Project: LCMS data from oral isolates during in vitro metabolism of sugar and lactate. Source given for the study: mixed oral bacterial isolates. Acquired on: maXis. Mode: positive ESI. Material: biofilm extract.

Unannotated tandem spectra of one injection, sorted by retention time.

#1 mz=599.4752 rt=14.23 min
134.099 172; 150.128 999; 158.028 144; 164.138 146; 293.192 160; 297.192 151; 314.280 146; 362.936 250; 530.383 148; 584.464 172; 596.457 212; 597.461 520; 597.600 196; 599.482 577

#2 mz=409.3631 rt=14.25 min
111.118 103; 134.995 84; 148.116 93; 158.965 100; 184.115 78; 232.899 86; 259.200 82; 264.264 82; 271.978 98; 274.890 82; 338.326 84; 368.396 112; 407.352 191; 409.363 999

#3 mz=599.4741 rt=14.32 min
136.112 117; 150.127 999; 151.131 166; 152.115 92; 158.964 92; 268.181 87; 312.322 124; 430.900 131; 596.422 166; 596.505 124; 596.630 210; 597.462 420; 597.654 87; 599.477 727

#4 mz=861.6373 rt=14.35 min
150.129 86; 226.948 167; 294.935 89; 401.232 82; 436.988 82; 498.914 87; 589.488 90; 661.542 93; 698.763 87; 769.015 84; 791.860 93; 858.337 90; 858.586 143; 861.641 999

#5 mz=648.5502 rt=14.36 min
136.108 196; 150.128 999; 158.965 230; 159.123 111; 164.141 176; 282.276 138; 339.249 432; 359.220 108; 361.240 109; 536.344 144; 607.330 112; 607.396 135; 645.527 121; 648.552 811

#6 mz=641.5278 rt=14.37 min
150.127 999; 151.130 124; 216.925 146; 226.955 100; 283.262 105; 505.437 108; 597.458 88; 598.464 133; 599.480 164; 600.485 171; 638.537 106; 639.419 198; 639.504 131; 641.529 550

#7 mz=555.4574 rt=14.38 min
136.112 171; 199.180 65; 216.923 108; 226.950 103; 265.959 87; 483.443 103; 513.405 117; 514.418 118; 515.417 106; 552.641 99; 553.414 83; 553.452 121; 553.546 99; 555.459 999

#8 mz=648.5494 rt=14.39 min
134.097 141; 135.103 137; 137.112 139; 150.127 999; 151.125 231; 152.108 139; 164.140 239; 271.984 191; 339.248 157; 645.432 179; 645.516 141; 645.577 143; 646.463 177; 648.552 434

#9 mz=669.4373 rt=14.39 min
136.108 203; 150.127 999; 151.134 151; 158.964 270; 216.922 222; 217.104 141; 226.948 338; 455.209 135; 480.198 153; 599.486 161; 629.474 177; 666.486 195; 667.462 207; 669.440 882

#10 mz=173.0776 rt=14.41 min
130.965 82; 131.067 111; 135.101 100; 142.068 80; 145.075 125; 158.096 94; 158.973 118; 159.091 102; 160.100 133; 173.078 999

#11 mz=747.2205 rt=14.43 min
116.053 380; 150.130 186; 167.997 150; 172.117 588; 200.952 117; 343.169 146; 375.143 161; 472.899 119; 474.941 155; 480.207 161; 608.883 115; 745.558 505; 745.628 272; 747.224 999

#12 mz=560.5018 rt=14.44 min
136.113 534; 150.127 999; 151.129 367; 218.917 224; 490.966 170; 501.397 167; 517.440 175; 518.339 185; 557.407 231; 557.494 251; 558.433 209; 558.507 647; 558.557 477; 560.506 910

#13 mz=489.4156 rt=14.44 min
150.126 132; 163.148 141; 167.988 290; 177.049 136; 191.129 194; 198.133 132; 216.922 268; 226.952 228; 354.925 141; 445.345 177; 446.348 234; 449.375 213; 487.389 245; 489.423 999

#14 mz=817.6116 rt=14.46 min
135.004 192; 150.125 280; 151.130 202; 184.073 286; 209.066 118; 226.951 308; 270.984 327; 321.249 112; 339.144 120; 474.933 145; 815.641 163; 815.679 166; 816.062 123; 817.617 999

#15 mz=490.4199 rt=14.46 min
150.038 208; 167.993 266; 177.046 174; 208.114 169; 242.283 213; 270.315 238; 270.981 238; 447.355 310; 448.360 172; 487.402 188; 487.458 180; 487.493 230; 488.421 515; 490.421 999

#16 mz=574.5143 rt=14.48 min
102.091 97; 135.002 88; 136.111 332; 137.124 86; 150.127 999; 151.130 223; 243.940 83; 289.181 88; 464.350 91; 535.402 87; 571.418 88; 572.517 208; 572.574 88; 574.522 357

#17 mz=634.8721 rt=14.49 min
136.111 82; 150.128 999; 158.965 163; 164.146 125; 172.115 88; 189.139 116; 226.950 336; 294.931 97; 326.258 87; 362.925 230; 430.918 121; 569.454 87; 597.470 93; 632.551 131

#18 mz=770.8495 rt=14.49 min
150.126 298; 158.962 389; 200.953 185; 218.924 185; 226.952 999; 265.969 188; 336.919 270; 362.922 246; 380.910 174; 489.288 185; 566.898 246; 567.884 210; 577.523 179; 642.547 207

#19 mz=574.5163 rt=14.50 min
135.010 107; 136.110 254; 150.128 999; 151.131 332; 257.147 102; 311.287 86; 406.335 90; 505.412 90; 509.384 90; 532.476 90; 537.383 107; 554.391 98; 572.517 177; 574.520 399

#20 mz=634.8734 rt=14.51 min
150.128 999; 158.961 182; 164.144 203; 200.954 100; 226.952 455; 362.926 399; 400.264 102; 430.916 158; 431.908 99; 431.936 103; 498.899 164; 567.441 136; 569.450 128; 632.558 212
